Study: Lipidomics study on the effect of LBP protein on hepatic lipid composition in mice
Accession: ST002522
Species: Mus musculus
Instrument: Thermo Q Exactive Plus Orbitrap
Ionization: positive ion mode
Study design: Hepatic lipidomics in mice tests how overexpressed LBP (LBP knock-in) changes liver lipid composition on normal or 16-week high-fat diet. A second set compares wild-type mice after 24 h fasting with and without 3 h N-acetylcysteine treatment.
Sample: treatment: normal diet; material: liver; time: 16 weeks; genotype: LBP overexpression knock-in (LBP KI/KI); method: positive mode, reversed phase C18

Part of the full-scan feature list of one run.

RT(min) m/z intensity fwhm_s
13.55 957.6360 1.0e5 7
13.55 922.6640 9.8e4 5
13.55 203.9289 9.6e4 5
13.55 874.6574 8.6e4 11
13.55 772.2784 7.8e4 6
13.55 1051.6082 6.8e4 5
13.58 640.5912 9.2e5 7
13.58 661.5204 4.0e5 7
13.58 915.6297 1.6e5 7
13.58 895.6453 1.6e5 8
13.58 687.5382 1.2e5 5
13.58 935.6533 1.1e5 8
13.58 811.6475 9.5e4 18
13.58 301.5448 8.3e4 14
13.64 850.6781 1.1e5 5
13.71 629.5522 7.7e5 7
13.71 870.6999 2.6e5 7
13.71 607.5701 2.3e5 7
13.71 624.5969 1.4e5 7
13.71 645.5245 1.4e5 6
13.71 697.5786 9.6e4 6
13.76 1369.3904 2.5e5 6
13.76 1368.3905 1.7e5 6
13.76 372.8834 1.1e5 170
13.76 331.1620 9.3e4 62
13.76 317.1464 7.4e4 89
13.79 686.5891 6.0e5 7
13.79 749.7536 3.7e5 6
13.79 735.7379 2.7e5 6
13.79 671.5646 1.9e5 7
13.79 666.6076 1.6e5 6
13.79 706.6860 1.6e5 6
13.79 707.6843 1.5e5 6
13.79 738.6017 1.2e5 6
13.79 502.3774 7.4e4 159
13.81 799.6463 9.5e4 10
13.85 522.5636 5.3e5 7
13.85 544.5455 8.5e4 5
13.85 623.6820 6.9e4 10
13.85 609.6694 6.8e4 5
13.85 373.2967 6.8e4 93
13.87 660.5731 5.8e5 7
13.87 723.7381 3.3e5 5
13.87 709.7224 2.7e5 7
13.87 666.6551 1.3e5 5
13.87 680.6702 1.2e5 5
13.87 681.6685 1.1e5 5
13.90 346.8820 6.5e4 91
13.92 933.2749 1.2e6 7
13.92 834.6836 5.6e5 7
13.92 948.2904 4.0e5 6
13.92 812.7018 3.3e5 6
13.92 947.2908 3.0e5 7
13.94 817.7200 1.5e5 8
13.99 670.6153 5.7e5 8
13.99 648.6331 3.7e5 8
14.01 308.8598 7.7e4 91
14.01 414.2719 7.3e4 94
14.04 656.5862 2.1e5 14
14.04 908.7131 7.4e4 6
14.04 324.2183 7.1e4 69
14.06 773.6302 6.5e5 8
14.06 768.6743 3.7e5 8
14.06 661.5409 2.2e5 10
14.06 687.5571 2.2e5 8
14.06 682.6016 2.2e5 11
14.06 492.4071 1.4e5 10
14.06 478.3914 1.2e5 14
14.06 789.6042 1.1e5 11
14.06 911.7333 1.0e5 29
14.06 207.1755 7.3e4 258
14.08 1071.9134 9.2e5 7
14.08 226.9527 6.4e5 175
14.08 829.7247 5.9e5 8
14.08 547.4510 5.9e5 7
14.08 563.4245 4.5e5 8
14.08 304.8959 3.9e5 173
14.08 214.1732 3.8e5 7
14.08 220.9357 2.6e5 276
14.08 241.1964 1.9e5 7
14.08 277.9112 1.9e5 15
14.08 283.2641 1.7e5 16
14.08 796.7014 1.3e5 10
14.08 200.1523 1.3e5 5
14.08 330.3016 1.1e5 43
14.08 272.9457 1.0e5 72
14.08 882.8421 9.9e4 8
14.08 214.2540 9.4e4 17
14.08 432.3342 9.3e4 32
14.08 239.1653 8.7e4 310
14.08 233.1911 8.5e4 21
14.08 244.1921 8.2e4 11
14.08 215.1806 7.8e4 10
14.08 298.2755 7.7e4 14
14.08 207.1027 7.2e4 26
14.10 525.4670 1.7e6 7
14.10 227.1805 8.8e5 7
14.10 799.6457 3.6e5 10
14.10 794.6907 3.6e5 8
14.10 232.1169 2.0e5 28
14.10 664.4607 1.8e5 8
14.10 854.8117 1.8e5 8
14.10 267.2126 1.8e5 8
14.10 464.3764 1.3e5 10
14.10 255.1604 1.2e5 25
14.10 268.2203 1.1e5 10
14.10 589.4410 1.1e5 7
14.10 236.9081 1.1e5 10
14.10 350.2557 9.9e4 12
14.10 218.9208 9.8e4 16
14.10 614.1847 9.7e4 33
14.10 267.9633 9.6e4 39
14.10 344.2441 9.5e4 14
14.10 530.4083 9.3e4 15
14.10 437.1954 8.9e4 12
14.10 344.2806 8.8e4 11
14.10 761.2241 8.7e4 23
14.10 225.1132 8.6e4 308
14.10 350.8941 8.5e4 133
14.10 345.9407 8.2e4 44
14.10 552.5095 8.0e4 30
14.10 219.1391 7.3e4 8
14.10 343.2495 7.2e4 195
14.10 460.3295 7.0e4 18
14.10 399.3488 6.9e4 87
14.13 524.4612 1.7e6 11
14.13 391.2858 1.4e6 183
14.13 800.6491 3.0e5 8
14.13 523.4536 2.5e5 8
14.13 680.4838 1.7e5 10
14.13 267.2332 1.4e5 18
14.13 312.8898 1.3e5 40
14.13 278.8946 1.3e5 110
14.13 609.4563 1.3e5 14
14.13 556.4445 1.3e5 10
14.13 651.3666 1.3e5 7
14.13 229.1087 1.3e5 12
14.13 275.2788 1.1e5 11
14.13 341.2700 1.0e5 337
14.13 584.4762 8.3e4 84
14.13 239.1289 8.1e4 22
14.13 464.1467 7.8e4 175
14.13 658.5145 7.0e4 72
14.15 876.8052 3.4e5 21
14.15 874.7898 2.4e5 16
14.15 672.6308 2.2e5 6
14.15 550.4768 1.3e5 6
14.15 253.2539 1.2e5 15
14.15 366.8667 1.1e5 29
14.15 232.9090 9.4e4 15
14.17 328.2585 8.0e4 115
14.22 636.6331 2.1e5 6
14.22 880.7514 8.1e4 28
14.24 814.6756 1.1e6 7
14.24 819.6308 9.6e5 7
14.24 835.6049 4.7e5 7
14.24 624.6330 2.1e5 8
14.24 817.6152 2.0e5 6
14.24 646.6154 1.9e5 7
14.24 910.7230 1.0e5 17
14.31 1443.4108 2.2e5 6
14.31 1442.4095 1.4e5 6
14.34 668.6593 1.6e5 6
14.34 904.7654 1.6e5 15
14.34 690.6412 1.3e5 7
14.36 594.6331 6.6e5 7
14.36 909.7201 2.1e5 22
14.36 609.6696 8.5e4 7
14.38 636.6329 1.7e6 7
14.38 637.7007 1.3e6 7
14.38 558.5613 1.3e6 6
14.38 623.6851 1.0e6 7
14.38 618.6222 6.2e5 6
14.38 595.6309 5.1e5 7
14.38 580.6172 3.8e5 7
14.38 494.5321 2.9e5 6
14.38 574.5353 1.8e5 7
14.38 674.5887 1.8e5 6
14.38 723.7382 9.6e4 6
14.38 907.7777 6.8e4 24
14.41 317.9041 6.6e4 169
14.45 872.7158 9.5e4 7
14.47 482.9564 6.8e5 7
14.47 964.9056 2.1e5 7
14.47 922.7316 1.2e5 7
14.50 607.5698 3.8e5 7
14.50 605.5520 1.3e5 6
14.52 642.6071 6.4e5 8
14.52 663.5365 3.4e5 8
14.52 715.5491 8.7e4 8
14.52 670.6387 8.4e4 6
14.52 699.5945 8.2e4 6
14.54 419.3174 4.6e5 173
14.54 631.5674 3.0e5 7
14.54 843.7365 7.0e4 6
14.57 662.7572 1.3e5 6
14.57 362.9278 1.0e5 104
14.57 848.7743 6.5e4 36
14.59 673.5782 1.7e5 7
14.59 668.6227 8.9e4 6
